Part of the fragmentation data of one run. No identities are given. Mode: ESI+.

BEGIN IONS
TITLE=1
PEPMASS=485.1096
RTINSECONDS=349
485.1091 100
END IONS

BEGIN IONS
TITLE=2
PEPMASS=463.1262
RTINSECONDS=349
149.0219 7
167.0351 10
207.0162 16
223.0470 52
224.0476 16
225.0264 96
226.0298 17
227.0080 6
227.0254 7
266.9868 6
281.0410 29
282.0394 8
283.0182 8
284.9993 16
299.0508 100
300.0533 29
301.0477 11
355.0613 10
END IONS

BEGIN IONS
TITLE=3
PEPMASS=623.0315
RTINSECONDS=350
269.9257 5
289.9309 8
290.9167 6
331.9443 15
333.9396 5
351.9509 9
353.9472 6
393.9635 25
413.9719 15
415.9663 15
455.9825 22
457.9801 7
475.9911 26
477.9866 41
540.0041 100
541.0070 8
558.0154 34
623.0323 92
END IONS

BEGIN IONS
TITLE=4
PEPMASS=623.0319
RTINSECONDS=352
125.9666 4
269.9237 5
289.9316 7
331.9450 13
351.9511 10
353.9483 5
373.9569 5
393.9638 24
413.9716 14
415.9674 15
455.9836 21
457.9834 6
475.9890 21
477.9856 38
540.0043 100
541.0051 8
558.0162 32
623.0320 88
END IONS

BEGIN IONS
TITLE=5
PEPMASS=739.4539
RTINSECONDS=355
198.9559 64
199.9623 7
475.2333 5
565.5223 12
566.5173 5
644.0143 19
645.0112 8
736.5455 5
739.4525 100
END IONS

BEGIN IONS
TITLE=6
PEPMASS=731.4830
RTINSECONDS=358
194.9837 100
195.9894 5
433.2329 6
537.4886 15
538.4940 9
559.4754 5
560.4711 7
644.0112 17
731.4816 22
END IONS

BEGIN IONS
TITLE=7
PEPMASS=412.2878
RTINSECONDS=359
83.0550 10
84.0493 34
95.0547 11
101.0792 8
109.0748 17
111.0876 11
119.0601 7
129.0791 18
130.0593 7
186.0932 12
243.2191 8
283.0980 12
284.0746 12
299.2469 100
300.2491 34
301.1028 68
302.1144 9
353.2526 7
END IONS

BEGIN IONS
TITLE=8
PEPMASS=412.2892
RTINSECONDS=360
71.0519 7
81.0385 14
84.0515 18
85.0683 8
95.0566 10
101.0788 9
109.0729 10
119.0584 7
129.0785 20
137.1073 6
204.1043 9
225.2043 6
266.0632 8
283.0937 10
284.0778 16
299.2469 100
300.2501 20
301.1043 59
END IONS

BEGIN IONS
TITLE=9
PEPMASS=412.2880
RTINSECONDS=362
84.0498 45
95.0541 9
97.0734 5
123.0911 6
129.0795 14
130.0630 13
186.0940 11
204.1085 7
228.9647 8
266.0616 12
283.0939 13
284.0775 21
299.2466 100
300.2509 30
301.1043 43
END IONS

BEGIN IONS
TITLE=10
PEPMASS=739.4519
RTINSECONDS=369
142.9243 5
198.9559 79
216.9670 10
287.1852 4
475.2367 9
497.2216 9
498.2275 4
565.5164 24
566.5339 5
644.0075 5
739.4545 100
END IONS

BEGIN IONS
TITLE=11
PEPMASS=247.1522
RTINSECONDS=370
83.0302 5
98.0310 4
107.0321 13
120.0543 4
124.0611 100
148.0653 16
149.0666 7
154.0508 7
165.0907 8
END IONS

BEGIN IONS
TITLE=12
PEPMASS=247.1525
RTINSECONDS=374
83.0298 4
98.0301 4
107.0327 9
120.0540 5
124.0619 100
125.0636 5
148.0641 23
154.0530 6
165.0927 14
END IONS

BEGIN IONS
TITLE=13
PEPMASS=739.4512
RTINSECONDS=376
194.9852 9
198.9564 77
216.9634 6
287.1834 5
401.1982 4
423.1801 6
437.1973 4
475.2422 8
497.2283 4
498.2206 5
565.5120 16
566.5257 8
644.0063 7
739.4525 100
END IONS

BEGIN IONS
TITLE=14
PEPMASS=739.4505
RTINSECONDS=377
194.9849 5
198.9559 82
216.9669 6
475.2408 5
497.2252 8
565.5149 15
566.5226 10
644.0176 14
739.4525 100
END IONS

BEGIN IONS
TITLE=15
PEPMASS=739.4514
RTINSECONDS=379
71.0518 3
194.9842 7
198.9559 65
216.9720 8
287.1845 9
423.1826 8
475.2380 10
497.2208 5
551.4977 5
565.5146 10
566.5214 6
644.0109 6
724.7079 4
739.4508 100
END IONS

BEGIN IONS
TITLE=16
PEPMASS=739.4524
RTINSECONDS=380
194.9848 10
198.9560 50
199.9587 5
216.9689 14
381.2930 5
475.2393 8
497.2209 5
498.2250 4
565.5162 14
566.5201 6
644.0117 6
739.4520 100
END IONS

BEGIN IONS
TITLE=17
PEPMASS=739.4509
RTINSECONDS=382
95.0542 6
194.9844 9
198.9564 90
199.9607 6
216.9671 9
287.1837 5
381.2896 57
382.2934 12
385.2271 6
423.1819 6
475.2329 6
497.2162 10
498.2260 7
551.5052 7
565.5172 23
566.5258 8
644.0187 12
739.4490 100
END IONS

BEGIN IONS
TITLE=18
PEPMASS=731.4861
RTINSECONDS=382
194.9849 100
433.2222 6
434.2286 3
537.4832 15
538.4882 6
559.4659 7
731.4905 10
END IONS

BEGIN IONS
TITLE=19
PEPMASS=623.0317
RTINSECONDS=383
269.9226 4
289.9323 6
331.9441 12
333.9402 4
351.9508 9
353.9474 5
373.9578 5
393.9642 23
413.9708 15
415.9681 15
455.9834 20
457.9789 5
475.9891 23
477.9853 39
540.0042 98
541.0056 9
558.0149 34
623.0316 100
END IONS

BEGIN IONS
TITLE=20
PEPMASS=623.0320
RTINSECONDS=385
289.9307 6
290.9158 5
331.9446 13
351.9520 8
353.9478 5
393.9650 21
395.9598 5
413.9706 13
415.9667 13
455.9822 18
457.9802 6
475.9900 20
477.9851 36
478.9833 5
540.0038 96
541.0067 9
558.0148 30
623.0319 100
END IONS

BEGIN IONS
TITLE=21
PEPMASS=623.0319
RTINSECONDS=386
125.9666 4
269.9256 4
289.9319 8
331.9445 12
351.9519 8
353.9495 5
393.9645 25
395.9590 5
413.9710 16
415.9668 14
455.9834 20
457.9780 7
475.9893 23
477.9861 40
540.0042 100
541.0074 10
558.0154 34
623.0322 99
END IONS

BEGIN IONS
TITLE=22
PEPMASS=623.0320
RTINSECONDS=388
125.9663 6
269.9246 5
289.9307 7
290.9150 5
331.9440 15
351.9538 9
353.9478 5
393.9639 26
413.9705 15
415.9660 16
455.9840 22
457.9783 8
475.9897 21
477.9854 37
540.0033 100
541.0069 10
558.0148 33
623.0320 98
END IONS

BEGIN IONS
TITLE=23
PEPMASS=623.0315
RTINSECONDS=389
289.9322 7
291.9276 5
329.9485 5
331.9451 13
333.9409 5
351.9508 10
353.9480 5
393.9641 23
413.9706 18
415.9677 15
455.9826 20
457.9788 8
475.9902 23
477.9853 39
540.0042 100
541.0081 10
558.0148 33
623.0313 91
END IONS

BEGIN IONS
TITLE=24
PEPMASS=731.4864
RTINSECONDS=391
176.9715 4
184.0502 2
194.9846 100
195.9914 5
299.2462 3
415.2153 3
433.2278 5
537.4846 12
538.4854 6
539.4875 2
559.4650 3
560.4619 2
644.0128 4
731.4846 17
END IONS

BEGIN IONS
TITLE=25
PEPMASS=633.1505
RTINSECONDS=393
149.0210 1
223.0460 2
224.0454 1
225.0327 3
284.9935 1
286.9921 3
299.0497 3
355.0645 3
356.0621 3
357.0580 3
358.0591 3
361.0124 1
373.0956 2
375.0782 1
631.4781 1
633.1505 100
END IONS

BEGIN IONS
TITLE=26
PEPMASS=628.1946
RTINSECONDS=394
149.0243 9
223.0473 64
225.0273 29
281.0406 11
284.9973 45
286.9932 9
299.0501 64
300.0506 21
301.0461 10
355.0615 100
356.0633 57
357.0610 33
359.0223 21
371.0930 19
372.0965 11
373.0917 8
429.0861 9
625.0391 13
END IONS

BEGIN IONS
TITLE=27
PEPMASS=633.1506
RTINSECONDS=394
73.0149 1
167.0342 1
223.0467 2
224.0493 1
225.0292 1
282.0384 1
283.0329 1
284.9984 2
285.9961 1
286.9958 2
299.0527 2
301.0504 3
355.0643 3
356.0631 3
357.0610 5
358.0613 2
360.0204 1
633.1503 100
END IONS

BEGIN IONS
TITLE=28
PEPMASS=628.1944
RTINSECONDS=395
223.0469 53
224.0487 16
225.0288 20
266.9850 18
281.0405 10
284.9968 43
285.9953 8
299.0513 52
300.0536 14
301.0476 12
355.0616 100
356.0636 38
357.0575 18
359.0207 21
360.0205 12
371.0960 14
372.0952 8
429.0848 8
END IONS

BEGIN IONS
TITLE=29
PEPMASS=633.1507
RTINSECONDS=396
167.0338 2
223.0465 3
224.0536 2
225.0453 3
227.0281 1
281.0370 2
284.9971 2
285.9971 2
286.9921 3
299.0513 3
300.0529 2
301.0491 2
355.0629 3
356.0612 3
357.0599 6
358.0629 3
373.0928 2
633.1497 100
END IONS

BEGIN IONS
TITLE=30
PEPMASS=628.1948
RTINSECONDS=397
223.0484 62
224.0479 10
225.0270 33
266.9871 16
284.9987 40
286.0005 11
286.9962 9
299.0507 55
300.0516 16
355.0605 100
356.0606 34
357.0600 25
359.0220 21
360.0197 13
371.0941 22
372.0941 12
429.0828 12
625.0359 12
END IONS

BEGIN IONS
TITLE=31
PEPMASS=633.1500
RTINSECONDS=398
223.0502 5
266.9963 5
299.0467 8
357.0590 8
373.0889 6
633.1489 100
END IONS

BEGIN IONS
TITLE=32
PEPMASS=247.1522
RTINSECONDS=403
107.0324 12
120.0559 5
124.0618 100
125.0649 5
148.0645 25
149.0707 3
154.0513 6
165.0922 6
172.0918 3
189.0947 4
END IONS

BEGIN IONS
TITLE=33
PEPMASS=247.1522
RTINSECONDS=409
88.0449 2
107.0329 10
124.0617 100
125.0653 6
148.0635 29
149.0677 2
154.0504 4
165.0931 8
189.0976 4
END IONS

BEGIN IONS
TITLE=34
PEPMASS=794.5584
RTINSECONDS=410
85.0710 3
95.0573 3
103.0085 2
109.0739 4
111.0865 2
171.0405 7
184.0523 2
194.9854 3
299.2445 3
327.2409 2
327.2801 6
523.4703 2
551.5028 100
552.5053 41
553.5035 5
739.4550 11
791.4612 2
794.5649 4
END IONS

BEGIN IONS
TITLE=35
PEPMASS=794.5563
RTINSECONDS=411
69.0360 2
95.0573 5
109.0711 3
123.0901 3
137.1055 2
146.0611 4
151.1252 2
171.0420 6
194.9846 4
198.9542 5
299.2491 4
327.2799 5
523.4766 3
551.5019 100
552.5015 45
553.5118 11
739.4545 11
794.5574 3
END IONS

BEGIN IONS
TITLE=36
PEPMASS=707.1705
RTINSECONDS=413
95.0572 2
115.0605 3
184.0565 2
194.9844 3
223.0454 3
225.0426 2
299.2460 6
301.0482 4
355.0623 3
356.0601 5
357.0582 6
359.0204 4
360.0240 2
361.0193 4
373.0901 2
537.4855 32
538.4882 8
707.1691 100
END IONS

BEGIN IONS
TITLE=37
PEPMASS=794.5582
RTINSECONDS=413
95.0561 6
97.0704 3
103.0089 4
123.0901 4
146.0575 3
171.0421 3
194.9827 6
198.9605 4
299.2467 8
327.2787 5
523.4600 4
537.4836 3
551.5026 100
552.5059 46
553.5059 8
739.4543 10
740.4425 3
794.5574 3
END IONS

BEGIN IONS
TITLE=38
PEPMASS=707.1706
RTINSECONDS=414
115.0594 2
194.9821 2
223.0479 2
286.0000 2
299.0518 3
299.2487 2
301.0451 2
355.0602 5
356.0596 3
357.0593 5
358.0608 2
359.0204 2
361.0197 3
371.0905 2
431.0824 3
537.4868 15
538.4868 3
707.1694 100
END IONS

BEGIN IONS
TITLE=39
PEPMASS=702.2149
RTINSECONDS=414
194.9851 11
223.0490 44
225.0282 15
281.0388 10
284.9980 30
285.9995 11
299.0502 59
300.0523 15
341.0121 12
355.0618 100
356.0618 38
357.0597 22
359.0208 53
360.0208 17
361.0217 13
371.0918 18
372.0931 14
429.0815 21
END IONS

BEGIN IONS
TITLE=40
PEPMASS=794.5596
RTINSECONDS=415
85.0687 3
95.0576 6
97.0719 4
109.0742 3
171.0427 7
194.9870 3
198.9593 3
225.2013 2
299.2484 4
327.2819 9
328.2855 4
523.4696 4
538.4874 3
551.5011 100
552.5021 50
553.5167 7
739.4567 12
740.4515 3
END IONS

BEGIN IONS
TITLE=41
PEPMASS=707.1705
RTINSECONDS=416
194.9836 2
223.0472 3
225.0438 2
284.9950 2
286.9962 2
299.0537 3
301.0470 3
355.0615 4
356.0606 5
357.0614 6
358.0598 2
359.0188 3
360.0240 2
361.0211 3
431.0823 2
537.4859 15
538.4871 4
707.1703 100
END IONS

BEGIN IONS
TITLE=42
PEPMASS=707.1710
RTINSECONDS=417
115.0596 5
194.9845 3
223.0492 5
224.0490 3
225.0309 4
284.9997 3
299.0489 5
299.2479 4
300.0532 3
301.0481 5
355.0616 6
356.0661 6
357.0613 8
359.0151 3
361.0166 3
537.4859 22
538.4866 7
707.1702 100
END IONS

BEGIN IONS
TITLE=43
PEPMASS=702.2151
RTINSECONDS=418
115.0601 24
194.9845 49
223.0472 36
225.0283 23
284.9966 29
297.0692 16
299.0518 41
341.0050 19
342.0044 12
355.0621 100
356.0605 29
357.0560 12
359.0217 45
360.0161 19
361.0211 14
371.0937 25
373.0838 18
509.4591 13
END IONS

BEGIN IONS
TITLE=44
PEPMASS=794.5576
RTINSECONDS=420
111.0904 3
123.0916 6
151.1281 4
194.9812 3
299.2510 4
300.2494 3
327.2777 7
549.4796 3
551.5025 100
552.5051 40
553.5115 12
554.5129 4
739.4622 12
740.4355 4
END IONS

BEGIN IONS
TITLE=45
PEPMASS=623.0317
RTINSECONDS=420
269.9234 6
289.9322 8
290.9157 5
331.9441 12
351.9499 9
353.9490 5
393.9647 25
395.9591 5
413.9720 15
415.9654 14
455.9828 22
457.9803 6
475.9907 22
477.9852 37
540.0039 100
541.0045 9
558.0153 35
623.0317 96
END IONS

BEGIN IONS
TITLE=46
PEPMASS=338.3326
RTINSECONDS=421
134.0763 6
135.0922 6
163.1265 9
256.2523 9
257.2529 6
308.0811 6
336.1134 100
338.3321 11
END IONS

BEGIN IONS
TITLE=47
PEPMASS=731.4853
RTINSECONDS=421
95.0569 2
194.9845 100
433.2247 2
537.4861 12
538.4874 7
559.4695 4
731.4847 13
END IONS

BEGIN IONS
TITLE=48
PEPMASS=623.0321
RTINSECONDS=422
287.9355 5
289.9323 7
291.9289 4
329.9493 5
331.9447 11
351.9527 9
353.9489 5
393.9643 22
413.9720 16
415.9677 15
455.9823 19
457.9797 6
475.9890 22
477.9854 34
540.0046 100
541.0078 8
558.0159 28
623.0318 91
END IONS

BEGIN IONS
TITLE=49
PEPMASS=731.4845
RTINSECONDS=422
109.0743 2
194.9852 100
195.9895 4
196.9888 2
433.2241 2
475.2424 2
537.4863 16
538.4894 6
559.4657 4
560.4696 3
731.4862 16
END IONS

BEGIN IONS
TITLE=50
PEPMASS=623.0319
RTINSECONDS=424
269.9240 5
289.9318 7
290.9167 5
331.9440 12
351.9522 8
353.9470 5
373.9565 5
393.9634 24
413.9726 15
415.9672 14
455.9832 20
457.9797 7
475.9901 21
477.9851 38
540.0044 100
541.0082 9
558.0148 30
623.0315 92
END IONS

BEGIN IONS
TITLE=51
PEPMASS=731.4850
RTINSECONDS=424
194.9847 100
195.9895 3
433.2323 3
475.2379 2
537.4852 17
538.4914 8
559.4693 6
731.4853 17
END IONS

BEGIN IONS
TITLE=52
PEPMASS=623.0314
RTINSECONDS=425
269.9244 5
289.9321 8
329.9481 5
331.9461 10
351.9501 9
353.9459 5
373.9569 5
393.9640 24
413.9710 15
415.9667 16
455.9839 21
457.9789 6
475.9906 25
477.9858 40
540.0041 100
541.0081 12
558.0156 33
623.0322 92
END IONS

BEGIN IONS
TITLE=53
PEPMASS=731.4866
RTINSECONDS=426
176.9725 3
194.9846 100
537.4874 16
538.4915 9
539.4879 2
559.4714 3
731.4859 13
END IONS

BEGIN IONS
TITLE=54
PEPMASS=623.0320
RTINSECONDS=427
287.9354 5
289.9327 8
290.9159 4
331.9447 12
351.9517 9
353.9482 5
393.9637 22
395.9597 4
413.9703 12
415.9673 13
455.9833 19
457.9782 6
475.9891 23
477.9855 36
540.0038 100
541.0078 9
558.0142 32
623.0312 93
END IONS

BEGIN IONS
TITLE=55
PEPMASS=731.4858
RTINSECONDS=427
176.9727 3
194.9847 100
195.9876 4
537.4868 19
538.4873 6
539.4954 2
559.4644 5
731.4887 11
END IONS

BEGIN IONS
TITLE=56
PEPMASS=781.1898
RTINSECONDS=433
184.0520 4
223.0457 5
299.0523 12
300.0550 6
301.0483 8
343.0057 4
355.0626 9
356.0597 6
357.0596 17
358.0566 4
359.0201 6
360.0184 4
361.0186 6
371.0896 4
372.0904 5
373.0933 4
537.4872 10
781.1881 100
END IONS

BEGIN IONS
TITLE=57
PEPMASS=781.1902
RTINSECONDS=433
184.0561 4
198.9569 3
223.0472 6
224.0491 5
225.0450 5
299.0501 8
301.0501 5
355.0616 18
356.0636 15
357.0620 12
358.0607 5
359.0231 4
360.0186 6
361.0230 7
373.0912 5
431.0832 4
537.4852 8
781.1891 100
END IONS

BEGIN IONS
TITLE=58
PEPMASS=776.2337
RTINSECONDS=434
149.0215 9
167.0354 10
223.0482 23
225.0274 15
281.0408 10
284.9984 22
299.0517 46
300.0502 14
341.0070 8
355.0620 100
356.0621 34
357.0584 19
359.0203 47
360.0186 13
361.0200 9
371.0935 34
373.0897 8
429.0822 24
END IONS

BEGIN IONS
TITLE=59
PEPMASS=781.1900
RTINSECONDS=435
223.0480 8
284.9977 6
299.0516 11
300.0496 6
301.0507 5
355.0615 17
356.0608 12
357.0604 16
358.0609 3
359.0192 6
360.0203 6
361.0164 7
371.0924 5
372.0951 4
373.0923 5
429.0829 4
431.0806 5
781.1909 100
END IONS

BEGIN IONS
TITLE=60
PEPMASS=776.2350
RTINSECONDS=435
167.0332 9
223.0482 34
225.0271 16
281.0388 11
284.9972 26
299.0499 53
300.0516 13
341.0085 11
355.0623 100
356.0631 36
357.0607 28
359.0207 40
360.0193 15
361.0170 8
371.0928 34
372.0931 11
429.0845 24
430.0838 9
END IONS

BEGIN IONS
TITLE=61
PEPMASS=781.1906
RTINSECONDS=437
167.0342 4
223.0472 9
284.9971 10
299.0513 11
300.0507 5
301.0489 5
355.0625 17
356.0622 16
357.0600 17
358.0612 4
359.0209 7
360.0188 7
361.0200 8
371.0946 4
373.0911 4
429.0837 4
431.0797 6
781.1891 100
END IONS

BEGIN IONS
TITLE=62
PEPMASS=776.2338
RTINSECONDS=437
149.0223 10
167.0337 13
223.0468 29
225.0292 12
281.0388 15
284.9975 23
297.0694 11
299.0508 56
300.0486 13
355.0622 100
356.0622 38
357.0587 22
359.0201 37
360.0212 16
371.0927 25
429.0837 20
430.0828 12
431.0823 10
END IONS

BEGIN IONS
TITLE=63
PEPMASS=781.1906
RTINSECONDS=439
198.9556 4
223.0473 7
281.0368 6
284.9971 7
285.9964 9
299.0467 10
300.0501 4
301.0493 6
355.0609 14
356.0650 14
357.0588 13
358.0605 8
359.0189 8
360.0210 4
361.0173 8
373.0872 6
537.4894 8
781.1890 100
END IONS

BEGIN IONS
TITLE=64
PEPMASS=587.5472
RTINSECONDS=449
80.9180 4
437.1907 6
558.0128 11
586.0396 6
587.5478 100
END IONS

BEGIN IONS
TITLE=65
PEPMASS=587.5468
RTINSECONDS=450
80.9162 5
184.8731 3
437.1905 9
558.0096 13
587.5481 100
END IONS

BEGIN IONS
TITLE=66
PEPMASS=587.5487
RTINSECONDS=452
184.8732 4
196.9728 4
437.1848 4
558.0185 12
585.4412 6
586.0405 4
587.5483 100
END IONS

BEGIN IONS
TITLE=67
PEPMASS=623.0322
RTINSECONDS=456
269.9242 5
289.9323 7
290.9149 6
331.9437 12
351.9526 8
353.9471 5
393.9648 25
395.9595 6
413.9714 16
415.9663 14
455.9832 23
457.9771 8
475.9903 23
477.9857 40
540.0040 100
541.0071 11
558.0151 33
623.0309 98
END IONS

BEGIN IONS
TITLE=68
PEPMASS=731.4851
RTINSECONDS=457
85.0687 2
194.9841 100
195.9900 4
415.2174 2
537.4865 16
538.4882 7
559.4651 3
687.4423 4
731.4878 15
END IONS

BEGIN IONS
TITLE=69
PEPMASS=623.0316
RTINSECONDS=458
289.9307 8
290.9153 5
291.9277 5
311.9359 5
331.9434 12
351.9525 9
373.9574 5
393.9641 25
413.9709 15
415.9660 15
455.9832 23
457.9776 6
475.9897 29
477.9869 39
540.0037 100
541.0096 10
558.0159 34
623.0320 96
END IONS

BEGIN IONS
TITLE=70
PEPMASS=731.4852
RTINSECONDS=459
176.9731 2
194.9847 100
195.9881 5
537.4861 16
538.4896 5
559.4658 6
560.4796 2
728.5181 2
731.4855 13
END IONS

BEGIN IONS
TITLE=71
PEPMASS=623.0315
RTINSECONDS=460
269.9237 5
289.9320 6
331.9457 11
351.9512 7
353.9445 5
393.9627 17
413.9690 12
415.9669 13
455.9815 17
457.9809 6
475.9893 19
477.9852 36
540.0031 99
541.0057 10
558.0151 32
623.0317 100
END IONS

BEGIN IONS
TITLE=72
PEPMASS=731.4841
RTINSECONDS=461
194.9845 100
195.9874 4
537.4846 16
538.4826 4
539.4858 3
559.4547 2
687.4527 3
731.4890 11
END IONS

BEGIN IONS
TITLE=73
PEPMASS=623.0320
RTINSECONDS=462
289.9314 9
290.9148 4
329.9496 4
331.9445 11
351.9521 9
393.9641 22
413.9708 19
415.9659 12
455.9839 20
457.9794 6
475.9880 24
477.9866 36
478.9815 4
540.0046 100
541.0053 10
558.0142 32
623.0318 99
END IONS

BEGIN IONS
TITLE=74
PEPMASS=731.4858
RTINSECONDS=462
95.0553 3
194.9850 100
195.9895 5
437.1900 2
537.4853 21
538.4866 8
559.4662 3
687.4418 2
731.4916 15
END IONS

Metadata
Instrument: impact HD
Study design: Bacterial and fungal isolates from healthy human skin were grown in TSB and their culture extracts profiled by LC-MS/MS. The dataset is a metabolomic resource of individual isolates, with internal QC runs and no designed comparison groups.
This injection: run type: pooled QC
Data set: Human Skin Microbiome Isolates
